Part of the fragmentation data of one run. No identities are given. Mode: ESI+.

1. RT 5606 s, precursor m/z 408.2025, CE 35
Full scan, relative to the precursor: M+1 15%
strong (>30%): 390.364
medium (5-30%): 389.342 182.971 377.425 380.310 134.976 392.414
weak (<5%): 358.428 391.020 209.168

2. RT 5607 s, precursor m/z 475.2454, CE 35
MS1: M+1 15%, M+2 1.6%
strong (>30%): 456.452 457.423 271.224
medium (5-30%): 235.990 307.778 193.077 197.127 334.267
weak (<5%): 277.156

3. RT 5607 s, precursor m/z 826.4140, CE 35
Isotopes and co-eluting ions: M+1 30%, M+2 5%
strong (>30%): 808.476 568.337
medium (5-30%): 807.650 733.477 764.558 532.478 790.546 493.385 499.169
weak (<5%): 705.574

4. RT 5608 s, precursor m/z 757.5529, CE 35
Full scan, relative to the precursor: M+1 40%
strong (>30%): 738.489 739.459 501.478 497.292
medium (5-30%): 542.910 720.971 565.368 667.586 641.638 725.396

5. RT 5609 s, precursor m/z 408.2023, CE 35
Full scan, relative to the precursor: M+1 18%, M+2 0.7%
strong (>30%): 390.390 389.388 380.213
medium (5-30%): 268.184 227.257 302.321 362.400 332.813 298.222 367.091

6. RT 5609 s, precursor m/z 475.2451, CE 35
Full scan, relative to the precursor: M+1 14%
strong (>30%): 456.497 457.450
medium (5-30%): 271.202 236.228 458.655 459.343 383.368

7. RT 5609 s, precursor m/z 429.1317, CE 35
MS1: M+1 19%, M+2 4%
strong (>30%): 236.964
medium (5-30%): 238.027 411.409

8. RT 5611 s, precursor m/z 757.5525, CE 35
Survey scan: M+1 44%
strong (>30%): 501.358 479.391 497.525
medium (5-30%): 740.709 656.753 531.240 721.008 437.413 697.006 495.444

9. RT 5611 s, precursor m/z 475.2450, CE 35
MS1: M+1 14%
strong (>30%): 456.385 457.410 271.137
medium (5-30%): 349.154 408.137 301.051 385.874 459.501 416.394 447.866

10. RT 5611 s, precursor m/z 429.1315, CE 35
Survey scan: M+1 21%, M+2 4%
strong (>30%): 237.037
medium (5-30%): 238.052
weak (<5%): 411.385

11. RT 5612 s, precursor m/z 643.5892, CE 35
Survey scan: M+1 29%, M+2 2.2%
strong (>30%): 625.380 545.225 607.589 626.314 618.063 583.424
medium (5-30%): 599.439 628.614 449.278 428.090

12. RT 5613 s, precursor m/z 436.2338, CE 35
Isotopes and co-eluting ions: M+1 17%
strong (>30%): 193.111
medium (5-30%): 165.059

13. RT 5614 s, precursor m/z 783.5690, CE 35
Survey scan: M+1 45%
strong (>30%): 766.784 765.389 643.519 479.528 748.495 645.989 662.430 642.336 747.776 505.447

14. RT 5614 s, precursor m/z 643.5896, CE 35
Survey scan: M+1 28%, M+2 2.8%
strong (>30%): 625.576 590.222 515.513 597.008
medium (5-30%): 564.150 369.396 633.986 477.087 545.803 357.419

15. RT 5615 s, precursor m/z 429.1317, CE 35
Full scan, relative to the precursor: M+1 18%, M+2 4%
strong (>30%): 236.984
medium (5-30%): 238.044 411.285

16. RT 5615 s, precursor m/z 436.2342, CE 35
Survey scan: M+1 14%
strong (>30%): 193.034
medium (5-30%): 418.342 164.985
weak (<5%): 135.066

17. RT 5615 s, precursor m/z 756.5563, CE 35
strong (>30%): 738.441
medium (5-30%): 613.323 665.729 739.495 500.419 747.536 583.162 737.548 719.759 707.556

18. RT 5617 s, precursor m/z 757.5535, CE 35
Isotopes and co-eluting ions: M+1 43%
strong (>30%): 280.980 497.560 341.013 479.430 501.423 503.004 428.978 659.223 519.297
medium (5-30%): 446.414

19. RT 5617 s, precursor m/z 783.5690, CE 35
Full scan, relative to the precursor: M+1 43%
strong (>30%): 643.721 747.738 503.463 577.354 573.555 409.500 726.440 765.533 766.394
medium (5-30%): 748.561

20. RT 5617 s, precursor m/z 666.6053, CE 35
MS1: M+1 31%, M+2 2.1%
strong (>30%): 648.623
medium (5-30%): 610.596 533.419 609.601 579.488 623.578 617.836 499.219 622.464 552.522

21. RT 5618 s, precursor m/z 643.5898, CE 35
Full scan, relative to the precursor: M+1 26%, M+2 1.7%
strong (>30%): 625.331
medium (5-30%): 624.254 575.730 567.464 634.512 497.329 615.424 439.214 447.452 347.285

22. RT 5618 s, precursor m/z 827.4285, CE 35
strong (>30%): 568.329 808.480
medium (5-30%): 271.083 569.349 809.557 695.358 493.219 499.480
weak (<5%): 550.364 733.459

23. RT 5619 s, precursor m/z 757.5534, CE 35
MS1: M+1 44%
strong (>30%): 281.175 497.564 501.671 503.055 739.592 740.405
medium (5-30%): 697.581 341.091 579.534 694.602

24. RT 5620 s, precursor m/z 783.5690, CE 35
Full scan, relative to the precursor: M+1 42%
strong (>30%): 766.352 505.223 765.446 501.500
medium (5-30%): 503.713 519.712 767.539 236.098 752.546 523.903

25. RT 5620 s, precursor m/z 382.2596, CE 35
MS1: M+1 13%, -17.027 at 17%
strong (>30%): 364.274 364.912
medium (5-30%): 363.303 318.199 244.994 336.193 311.360 262.888 202.972 244.029

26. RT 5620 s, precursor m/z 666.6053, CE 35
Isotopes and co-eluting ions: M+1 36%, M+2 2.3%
strong (>30%): 648.585 649.589 345.702 569.598 638.620 508.217 536.110 581.998 561.849 647.859

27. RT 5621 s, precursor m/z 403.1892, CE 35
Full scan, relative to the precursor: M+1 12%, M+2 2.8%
strong (>30%): 385.343 152.885 360.841 150.994 374.383
medium (5-30%): 136.911 233.114 310.027 151.959 375.312

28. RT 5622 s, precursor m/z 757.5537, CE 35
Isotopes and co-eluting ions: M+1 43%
strong (>30%): 281.133 501.414 502.721
medium (5-30%): 497.357 429.159 740.287 683.510 726.327 267.052 739.388

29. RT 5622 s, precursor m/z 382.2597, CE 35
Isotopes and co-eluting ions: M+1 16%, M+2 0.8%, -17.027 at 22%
strong (>30%): 364.398 363.292
medium (5-30%): 365.449 354.423 244.946 308.323 324.283 296.295 355.300 345.345

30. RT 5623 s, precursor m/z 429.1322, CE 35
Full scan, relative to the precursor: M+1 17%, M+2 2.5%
strong (>30%): 237.042
medium (5-30%): 411.285 341.129 410.438

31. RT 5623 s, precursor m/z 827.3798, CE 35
strong (>30%): 568.318 808.456 271.123
medium (5-30%): 695.449 569.393 809.475 493.259

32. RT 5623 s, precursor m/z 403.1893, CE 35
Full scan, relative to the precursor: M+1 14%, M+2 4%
strong (>30%): 385.312 152.933 384.339 150.997 135.026 374.253 284.684 327.332
medium (5-30%): 223.157 290.291

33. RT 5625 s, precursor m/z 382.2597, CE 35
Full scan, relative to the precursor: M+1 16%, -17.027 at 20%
strong (>30%): 363.288 340.982
medium (5-30%): 185.213 365.674 245.249 302.189 221.279 227.259 327.161 202.032

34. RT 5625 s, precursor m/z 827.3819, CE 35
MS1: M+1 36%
strong (>30%): 568.330 808.462 271.124 695.309
medium (5-30%): 569.405 809.574 493.410 499.474
weak (<5%): 733.393

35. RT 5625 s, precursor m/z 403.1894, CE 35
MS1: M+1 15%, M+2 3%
strong (>30%): 385.429 152.959
medium (5-30%): 283.269 353.186 335.333 329.124 371.311 274.888 151.914 150.830

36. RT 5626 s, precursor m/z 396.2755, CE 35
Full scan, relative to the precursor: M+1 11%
strong (>30%): 263.233 245.142
medium (5-30%): 305.071 227.173 287.252 161.128 364.943 243.992 347.081 378.397

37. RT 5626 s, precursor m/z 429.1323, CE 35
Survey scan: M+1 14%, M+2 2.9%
strong (>30%): 237.073
medium (5-30%): 411.257 341.095 410.263
weak (<5%): 353.012 273.143 383.183

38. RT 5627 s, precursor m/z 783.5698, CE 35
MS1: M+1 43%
strong (>30%): 503.530 599.111 767.799 763.975 727.753 406.733 591.283 695.394 495.276 418.113

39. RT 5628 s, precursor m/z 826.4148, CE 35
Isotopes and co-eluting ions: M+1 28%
strong (>30%): 568.367 808.539
medium (5-30%): 493.292 807.611 499.417 733.482 751.408

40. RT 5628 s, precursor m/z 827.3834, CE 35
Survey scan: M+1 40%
strong (>30%): 568.346 271.042 808.482 695.298
medium (5-30%): 809.542 569.380 493.379 499.561
weak (<5%): 733.347 677.388

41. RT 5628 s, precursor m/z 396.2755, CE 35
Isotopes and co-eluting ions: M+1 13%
strong (>30%): 245.095 263.195
medium (5-30%): 305.118 287.315 347.041 365.047 227.242 378.338 161.045 364.334

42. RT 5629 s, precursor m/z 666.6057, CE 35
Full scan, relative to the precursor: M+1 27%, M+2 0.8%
strong (>30%): 648.612 620.226
medium (5-30%): 408.186 553.098 379.366 218.150 610.416 223.010 639.407 625.800

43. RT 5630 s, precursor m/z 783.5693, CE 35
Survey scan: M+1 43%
strong (>30%): 695.778 765.581 722.563 740.744 654.534 548.279 748.359 384.381 757.584 693.274

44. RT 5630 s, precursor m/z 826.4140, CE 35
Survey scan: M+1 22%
strong (>30%): 568.323 808.487
medium (5-30%): 493.336 567.556 733.446 499.514 807.672 550.342
weak (<5%): 516.589

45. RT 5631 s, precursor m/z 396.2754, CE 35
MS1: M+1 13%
strong (>30%): 263.172 245.003
medium (5-30%): 287.224 346.924 227.125 305.212 378.321 133.027 377.330 160.984

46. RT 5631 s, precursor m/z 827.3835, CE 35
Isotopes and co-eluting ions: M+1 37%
strong (>30%): 271.086 695.315
medium (5-30%): 696.235 569.351 809.484 568.355 272.186 677.422 810.424

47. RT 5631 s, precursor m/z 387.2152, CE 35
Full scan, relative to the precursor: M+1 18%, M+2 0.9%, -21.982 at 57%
strong (>30%): 327.205
medium (5-30%): 134.993 369.354
weak (<5%): 267.264 368.386

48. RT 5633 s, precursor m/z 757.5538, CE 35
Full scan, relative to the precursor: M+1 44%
strong (>30%): 501.524 739.487 497.197 738.791
medium (5-30%): 721.674 658.669 609.502 725.446 615.414 720.053

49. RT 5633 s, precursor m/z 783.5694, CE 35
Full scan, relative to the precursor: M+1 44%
strong (>30%): 764.511 746.832 503.419 765.299 642.966 593.251 739.832 630.392 674.612 471.154

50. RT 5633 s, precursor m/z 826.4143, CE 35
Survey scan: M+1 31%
strong (>30%): 568.440 808.515
medium (5-30%): 751.355 493.364 567.826 733.368 388.410 550.295
weak (<5%): 807.356 516.449

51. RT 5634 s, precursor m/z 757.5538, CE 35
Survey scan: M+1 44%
strong (>30%): 741.551 281.044 282.192
medium (5-30%): 627.265 440.399 501.538 699.836 502.430 429.069 668.126

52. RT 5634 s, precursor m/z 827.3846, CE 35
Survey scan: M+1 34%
strong (>30%): 271.086 695.290
medium (5-30%): 696.385 569.380 809.487 272.158 568.326 810.487 677.487
weak (<5%): 570.409

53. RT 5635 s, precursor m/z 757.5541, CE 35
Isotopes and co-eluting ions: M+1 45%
strong (>30%): 501.338 738.522 497.507 739.508 740.511 627.392 398.433
medium (5-30%): 481.525 731.757 569.559

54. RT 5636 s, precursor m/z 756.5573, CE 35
strong (>30%): 738.421 737.300 710.694 733.066
medium (5-30%): 697.320 478.367 724.603 522.874 688.227 747.039

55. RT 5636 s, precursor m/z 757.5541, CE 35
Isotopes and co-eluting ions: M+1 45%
strong (>30%): 281.179 504.017 300.127 740.780 325.229
medium (5-30%): 282.284 715.729 498.465 430.088 742.508

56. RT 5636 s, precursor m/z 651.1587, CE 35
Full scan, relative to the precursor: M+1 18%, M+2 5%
strong (>30%): 271.099 519.232
medium (5-30%): 633.673 632.711 433.240
weak (<5%): 565.042

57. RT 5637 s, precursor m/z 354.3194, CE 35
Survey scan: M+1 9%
strong (>30%): 313.266 331.141
medium (5-30%): 336.369

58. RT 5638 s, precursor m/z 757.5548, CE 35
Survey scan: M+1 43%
strong (>30%): 497.557 501.563 739.281 479.415 715.921
medium (5-30%): 659.826 269.312 682.630 313.377 618.124

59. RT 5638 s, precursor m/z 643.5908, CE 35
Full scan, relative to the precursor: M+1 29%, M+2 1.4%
strong (>30%): 625.657 599.463 471.207 626.448 514.412
medium (5-30%): 485.697 521.872 335.675 388.102 634.442

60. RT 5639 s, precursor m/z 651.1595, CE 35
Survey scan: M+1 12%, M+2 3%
strong (>30%): 271.135 519.220
medium (5-30%): 565.161

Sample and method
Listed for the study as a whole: Petroselinum crispum, blank sample
Instrument: LTQ-FT (Thermo Fisher Scientific)
Sample: treatment: cultivation shelf grown, 34S labeled; cultivar: Paramount; organism: Petroselinum crispum; tissue: root
Data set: LC-MS analysis of parsley
